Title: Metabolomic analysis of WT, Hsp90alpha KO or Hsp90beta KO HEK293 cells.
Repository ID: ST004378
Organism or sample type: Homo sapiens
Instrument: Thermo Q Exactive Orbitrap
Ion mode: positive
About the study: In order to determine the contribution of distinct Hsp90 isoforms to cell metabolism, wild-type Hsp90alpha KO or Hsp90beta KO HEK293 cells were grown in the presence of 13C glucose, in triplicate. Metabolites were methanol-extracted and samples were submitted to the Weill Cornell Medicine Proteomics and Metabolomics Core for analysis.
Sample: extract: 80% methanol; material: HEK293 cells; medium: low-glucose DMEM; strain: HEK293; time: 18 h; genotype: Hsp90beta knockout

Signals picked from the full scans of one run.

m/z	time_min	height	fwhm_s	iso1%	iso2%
218.138	5.71	8.7e7	19	12	1
240.120	5.73	9.5e5	18	12	-
158.117	5.75	1.2e6	18	10	-
219.136	5.75	3.3e5	18	-	-
124.087	5.77	7.0e5	8	-	-
114.091	5.79	6.4e5	64	-	-
105.042	5.81	3.2e5	19	-	-
102.128	5.92	2.3e6	55	-	-
124.087	6.00	7.1e5	50	-	-
81.045	6.05	1.2e6	14	-	-
102.128	6.09	2.4e6	10	-	-
128.953	6.20	3.3e5	34	-	-
178.086	6.22	6.2e5	17	10	-
83.060	6.29	1.7e6	8	-	-
165.051	6.33	1.3e6	94	-	-
102.128	6.38	2.6e6	21	-	-
74.096	6.40	3.5e5	53	-	-
83.060	6.42	2.3e6	10	-	-
105.042	6.42	3.2e5	35	-	-
166.078	6.44	3.1e5	14	-	-
262.164	6.46	5.4e5	16	13	-
166.092	6.46	3.1e5	14	10	55
210.050	6.48	1.2e6	16	12	-
166.086	6.50	5.3e7	15	10	-
120.081	6.50	3.6e6	15	7	-
207.113	6.50	4.5e5	14	11	-
234.077	6.50	4.2e5	52	10	-
125.071	6.52	5.2e5	217	-	-
81.045	6.54	1.4e6	29	-	-
86.096	6.61	2.8e6	5	-	-
104.070	6.61	3.8e5	50	-	-
173.128	6.63	6.1e5	5	-	-
171.113	6.65	3.4e5	94	-	-
74.096	6.67	4.1e5	18	-	-
95.060	6.69	4.4e5	20	-	-
204.123	6.71	3.4e7	15	10	18
102.128	6.71	3.1e6	17	-	-
83.060	6.71	2.8e6	20	-	-
173.128	6.71	1.1e6	10	8	-
255.118	6.71	5.4e5	42	14	-
105.042	6.71	4.5e5	20	-	-
86.096	6.73	5.7e6	12	-	-
132.107	6.73	7.9e5	13	-	-
114.091	6.73	6.3e5	14	-	-
342.169	6.73	6.2e5	13	18	-
132.098	6.73	6.0e5	11	-	-
133.099	6.73	3.9e5	12	-	-
130.086	6.73	3.5e5	18	-	-
81.045	6.75	1.3e6	12	-	-
133.099	6.75	3.3e5	4	-	-
416.260	6.75	3.3e5	12	36	-
176.066	6.77	5.8e5	15	-	-
186.112	6.77	4.8e5	15	12	-
102.128	6.85	3.1e6	7	-	-
176.139	6.85	1.5e6	16	7	-
118.086	6.87	3.0e7	15	6	-
140.068	6.87	2.2e6	11	6	-
264.081	6.93	6.7e5	16	10	-
124.087	6.93	6.3e5	5	-	-
137.046	6.95	3.4e5	17	11	-
220.118	6.99	1.3e7	15	10	1
242.099	6.99	8.0e6	13	10	1
83.060	6.99	2.4e6	15	-	-
119.089	6.99	9.5e5	11	-	-
373.181	6.99	4.0e5	15	23	12
299.091	6.99	3.1e5	16	14	-
81.045	7.02	1.2e6	75	-	-
114.091	7.02	6.8e5	9	-	-
202.107	7.02	4.0e5	13	8	-
389.159	7.02	3.7e5	15	19	-
80.049	7.02	3.2e5	26	11	-
124.087	7.04	6.4e5	64	-	-
74.096	7.04	4.4e5	23	-	-
132.102	7.08	1.0e8	17	0	-
133.105	7.08	7.2e6	17	3	1
86.096	7.10	6.8e6	16	6	-
102.128	7.10	3.3e6	20	-	-
342.169	7.10	6.3e5	14	16	-
108.081	7.10	4.9e5	92	-	-
271.096	7.10	3.9e5	38	13	-
416.260	7.10	3.8e5	14	33	12
132.106	7.12	6.5e5	18	-	-
86.096	7.14	7.2e6	15	-	-
198.087	7.14	4.6e5	12	10	-
114.091	7.16	6.1e5	9	-	-
132.097	7.16	3.4e5	11	-	-
171.076	7.28	4.0e5	15	7	-
178.086	7.31	5.5e5	15	10	-
95.060	7.39	3.7e5	133	-	-
83.060	7.45	2.0e6	13	-	-
205.097	7.48	6.4e6	15	12	-
188.070	7.48	3.6e6	15	11	-
249.061	7.48	3.8e5	16	13	-
150.058	7.52	3.3e7	14	6	5
133.032	7.52	4.2e6	13	5	5
104.053	7.52	6.6e5	14	4	4
102.128	7.54	3.2e6	8	-	-
194.022	7.54	4.7e5	15	6	5
232.049	7.56	4.0e5	18	-	-
83.060	7.64	1.8e6	28	-	-
